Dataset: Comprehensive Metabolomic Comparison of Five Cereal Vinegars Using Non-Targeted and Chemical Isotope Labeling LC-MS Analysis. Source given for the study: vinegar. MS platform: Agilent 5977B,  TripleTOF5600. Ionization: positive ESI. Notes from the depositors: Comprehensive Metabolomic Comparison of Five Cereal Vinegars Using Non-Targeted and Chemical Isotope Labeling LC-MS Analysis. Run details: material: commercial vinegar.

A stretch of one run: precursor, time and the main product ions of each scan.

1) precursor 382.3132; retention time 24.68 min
72.0788 171
80.0518 72
107.0842 62
144.9283 24
146.0884 97
152.0794 174
163.0760 103
167.0707 78
178.0835 161
258.1912 129
276.1988 84
293.2321 328
305.1743 35
321.2374 108
347.2725 638
364.3043 999

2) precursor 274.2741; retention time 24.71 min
70.0634 26
72.9422 40
77.0400 96
129.0697 106
133.0197 36
171.0358 61
173.0531 256
201.0464 999
219.0511 208
274.2702 681

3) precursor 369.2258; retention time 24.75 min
67.0526 264
69.0758 134
72.9391 138
84.9630 298
115.0533 87
119.0874 88
149.0183 296
151.0156 149
175.1112 855
182.0918 218
209.0527 234
210.0753 351
210.0933 527
210.1059 117
238.9165 499
238.9915 999
281.1241 677
309.0981 284
323.2210 145
325.1534 582
325.1725 437
333.1400 590
351.1310 681
351.1452 454
351.3357 454

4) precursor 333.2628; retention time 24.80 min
67.0591 787
69.0692 106
81.0719 115
97.1025 379
111.0796 135
169.1213 999

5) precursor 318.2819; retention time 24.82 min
57.0702 31
70.0684 52
81.0366 36
88.0771 50
114.0688 28
114.0740 102
148.9680 65
181.0496 72
258.9500 64
262.1551 22
274.2717 122
274.2861 66
282.2581 565
318.2788 999

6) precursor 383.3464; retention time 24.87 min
55.0561 29
69.0724 25
70.0659 38
72.0823 117
81.0739 54
91.0556 23
93.0699 33
95.0885 23
109.0994 25
119.0866 62
133.0998 36
150.1226 31
154.1242 30
161.0966 50
228.0547 21
231.2019 23
231.2142 21
250.1774 44
266.2082 110
267.2099 44
283.2319 53
330.2862 32
337.2125 25
337.2358 61
348.2874 857
365.1290 45
365.3183 999
366.2869 37
366.3075 59

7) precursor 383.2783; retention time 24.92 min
119.0890 19
337.2173 32
348.2839 145
365.3051 66
365.3212 165
383.2751 999

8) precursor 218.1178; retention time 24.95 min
68.0505 22
70.0674 62
84.0824 192
110.0927 28
128.1063 67
138.0940 31
152.1053 49
156.1008 123
156.1104 27
182.1147 44
200.1279 999

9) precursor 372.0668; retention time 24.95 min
73.0501 234
74.0510 110
98.9850 181
111.0448 58
129.0528 42
130.0593 42
148.0667 56
149.0488 45
174.9940 164
178.9672 37
179.9669 49
192.0057 64
207.0374 66
208.0010 53
208.0173 53
208.0391 53
222.9472 68
223.9297 69
243.0562 57
249.9894 239
250.9719 304
250.9906 58
251.8671 58
251.9716 506
266.0274 30
267.0017 366
267.9988 999
269.9746 90
281.0450 192
282.0554 131
355.0855 52
356.0572 156
356.0730 224

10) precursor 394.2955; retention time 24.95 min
210.1293 35
276.1743 40
281.2385 20
293.1933 185
302.1810 63
303.1956 84
353.1761 23
359.2542 23
377.2578 999

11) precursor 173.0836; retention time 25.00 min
55.9378 460
56.9461 155
56.9673 155
62.9851 41
67.0545 168
71.0642 173
76.0228 514
90.9055 999
90.9750 245
100.9339 206
103.0289 104
131.9993 236
158.0556 129
173.0854 439

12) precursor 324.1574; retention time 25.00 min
149.0213 999
201.0412 232
279.1084 821

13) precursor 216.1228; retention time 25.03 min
55.0620 51
57.0348 70
70.0667 260
71.0465 165
74.9370 60
81.0323 83
121.0628 51
124.0036 26
126.0933 633
154.0863 29
188.1224 63
198.1098 999
216.1211 678

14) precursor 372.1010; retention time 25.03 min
73.0493 316
74.0493 163
98.9833 149
111.0468 34
129.0570 37
133.0135 56
147.0678 78
149.0411 30
174.9877 32
178.9574 43
191.9999 22
204.9977 23
206.0214 46
207.0334 58
208.0388 70
222.9463 36
223.9359 126
248.9797 51
249.9870 128
250.9569 102
250.9736 230
251.9673 522
265.0139 105
266.0265 211
266.9987 310
268.0007 999
281.0424 41
281.0592 102
282.0508 81
282.0630 41
286.0100 96
340.0389 30
356.0508 107
356.0735 533

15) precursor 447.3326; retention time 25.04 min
72.0816 999
149.0251 100
207.0322 117
209.1231 88
358.2403 154
376.2454 474
376.2659 611
447.3296 862

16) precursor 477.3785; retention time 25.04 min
57.0731 25
102.1285 593
376.2525 999
414.1967 67

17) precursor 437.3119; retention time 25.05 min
57.0708 31
209.1308 86
292.2034 25
293.1849 105
302.1825 52
359.2388 49
376.2580 999
377.2606 130
419.2226 23

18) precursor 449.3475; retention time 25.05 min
74.0978 196
218.1285 38
218.1420 26
292.2107 59
293.1837 30
302.1853 60
376.2563 999
449.3412 174

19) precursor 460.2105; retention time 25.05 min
398.1733 123
414.1948 999
414.2173 671
460.2129 165

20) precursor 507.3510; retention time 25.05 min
292.2034 144
293.1891 43
302.1914 44
376.2386 147
376.2597 999
376.2852 106
377.2603 49

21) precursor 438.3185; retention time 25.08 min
113.9742 32
149.0282 37
275.1718 50
284.1681 25
293.1992 39
294.1968 142
303.1815 78
303.2024 59
335.1563 55
359.2347 57
376.2445 109
376.2662 131
377.2582 999
378.2485 73
378.2726 95
420.2058 139
420.2327 146

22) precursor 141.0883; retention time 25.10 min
56.9699 62
57.9361 47
67.9367 999
72.9388 212
83.9274 227

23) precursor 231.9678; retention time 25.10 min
55.0597 107
55.9339 432
82.0649 393
124.9893 484
128.0554 654
132.8997 999
140.0748 171
154.0768 358
172.9319 950
214.0978 634
214.1416 846

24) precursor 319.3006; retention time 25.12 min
140.9178 46
257.2567 999

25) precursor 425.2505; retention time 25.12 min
149.0213 55
353.2270 423
425.2457 999

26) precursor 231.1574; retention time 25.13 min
55.9381 675
55.9444 135
71.9511 153
72.9387 617
74.9517 156
84.9584 999
89.9415 171
116.9310 781
128.9495 410
143.9459 650
156.8895 226

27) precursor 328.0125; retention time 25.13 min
81.0700 101
95.0890 109
98.9843 999
117.0714 61
159.1193 35
194.8836 157
216.0355 371
240.9375 87
252.0484 89
275.1877 93

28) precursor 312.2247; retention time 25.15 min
133.0768 57
140.0483 245
166.0494 68
167.0601 999
189.1197 27
194.0715 28
195.0466 83
195.0575 55
248.1149 114
266.1252 625

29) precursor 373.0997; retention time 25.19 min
73.0479 430
74.0509 72
75.0458 91
133.0139 49
206.9794 20
222.9366 42
224.9312 137
242.9449 66
250.9696 278
251.9543 45
252.9666 446
266.9985 344
267.0353 23
267.9897 46
268.0094 126
268.9963 999
269.0204 46
283.0432 142
283.0613 94
357.0609 371
357.0780 212

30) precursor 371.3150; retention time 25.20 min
73.0487 318
101.0586 43
111.0437 33
129.0531 112
133.0127 41
147.0624 56
149.0459 24
151.0247 21
178.9651 62
191.0017 22
192.9822 22
205.0112 44
206.9908 40
207.0251 28
207.0362 25
222.9359 113
248.9872 177
250.9666 520
265.0223 120
266.9979 999
268.9826 45
281.0392 49
281.0513 147
285.0110 21
339.0373 58
355.0682 318

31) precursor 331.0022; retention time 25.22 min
80.9748 121
84.9620 22
98.9851 999
100.9907 31
141.0661 36
174.9877 24
176.9862 65
271.2667 20
295.0336 31
313.0328 108

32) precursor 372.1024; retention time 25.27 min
73.0491 288
74.0465 88
98.9838 95
101.0534 21
129.0546 64
133.0105 24
147.0586 60
148.0649 43
149.0488 65
174.9969 28
179.9630 47
208.0192 20
208.0360 66
222.9282 21
248.9794 45
249.9724 33
249.9921 117
250.9698 279
251.0424 34
251.9631 530
266.0188 184
267.0027 258
268.0008 999
281.1758 47
282.0493 172
282.0593 24
356.0627 358
356.0801 152

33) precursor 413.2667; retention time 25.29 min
194.9285 728
216.9915 576
252.9658 415
301.1536 339
367.1575 999

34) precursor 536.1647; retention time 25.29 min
73.0530 22
131.0340 29
147.0618 294
207.0374 85
221.0826 75
223.0619 201
248.9810 60
265.0164 239
281.0533 999
299.0580 116
324.9877 61
326.9726 250
341.0087 124
415.0250 239
415.0507 94
503.0915 377

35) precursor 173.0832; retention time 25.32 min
55.9377 413
62.9844 267
67.9374 40
69.0440 80
71.0620 81
71.0680 122
72.9380 287
76.0228 377
88.0166 135
90.9042 999
103.0316 171
128.9447 109
131.9248 221
132.0010 110
144.0722 115
144.0822 173

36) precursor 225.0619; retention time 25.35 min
77.0270 152
87.0008 54
91.0504 83
109.0609 121
133.0172 33
162.9516 111
164.9685 111
166.9874 75
192.9946 978
193.0026 241
209.0260 999

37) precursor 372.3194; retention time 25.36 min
71.0882 24
73.0472 242
74.0502 129
98.9831 67
129.0542 49
130.0620 50
133.0119 45
148.0597 24
178.9673 58
206.0252 69
206.9987 28
207.0335 125
223.9323 203
248.9928 61
249.9839 176
250.9566 260
251.9671 489
266.0154 126
267.0001 364
267.9941 999
281.0338 32
282.0510 236
282.0632 32
286.0025 33
354.3320 73
356.0683 700

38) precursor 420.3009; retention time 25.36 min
81.0734 215
85.1019 110
93.0673 192
95.0883 39
109.1058 125
121.0985 88
147.1176 48
149.0195 462
150.0229 49
279.2241 999
279.2390 366
339.2503 294

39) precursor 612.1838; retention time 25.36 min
73.0478 120
147.0597 207
221.0809 231
223.0862 93
267.0008 508
281.0444 156
281.0574 52
282.0401 392
355.0686 352
356.0621 59
357.0732 999
400.9850 249
402.0016 187
402.9672 375
402.9982 312
417.0314 190
612.1896 539

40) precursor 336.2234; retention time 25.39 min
77.0388 75
81.0733 19
177.0880 255
186.9636 29
318.2367 230
336.2227 999
